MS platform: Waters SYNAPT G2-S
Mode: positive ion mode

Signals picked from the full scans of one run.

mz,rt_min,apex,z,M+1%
710.015,2.12,6.4e2,-,-
308.684,2.12,8.1e2,-,-
716.996,2.12,5.8e2,1,33
448.223,2.13,6.1e2,-,-
450.013,2.13,8.8e2,-,-
331.191,2.14,5.6e2,-,-
391.026,2.14,8.5e2,-,-
445.025,2.14,8.3e2,-,-
603.023,2.14,8.2e2,-,-
526.514,2.15,5.6e2,-,-
148.001,2.16,9.3e2,-,-
175.614,2.16,8.2e2,-,-
553.017,2.16,7.7e2,-,-
550.020,2.17,1.1e3,-,-
554.014,2.19,1.2e3,-,-
365.181,2.19,7.3e2,-,-
205.147,2.20,8.4e2,-,-
611.006,2.20,7.6e2,-,-
274.658,2.20,6.1e2,-,-
709.017,2.20,9.5e2,-,-
500.018,2.21,8.4e2,-,-
1195.991,2.21,8.4e2,-,-
556.011,2.21,7.6e2,-,-
377.146,2.21,6.3e2,-,-
1191.998,2.21,5.7e2,-,-
498.019,2.21,7.1e2,-,-
445.023,2.24,6.4e2,-,-
505.008,2.25,7.0e2,-,-
606.014,2.26,1.0e3,-,-
175.613,2.26,7.2e2,-,-
331.188,2.26,6.8e2,-,-
471.517,2.27,6.2e2,-,-
717.004,2.29,1.1e3,1,37
445.020,2.29,8.3e2,-,-
470.526,2.29,6.9e2,-,-
1193.991,2.29,9.0e2,1,35
551.019,2.29,5.8e2,-,-
716.006,2.29,1.2e3,-,-
393.020,2.30,9.9e2,-,-
442.026,2.30,1.2e3,-,-
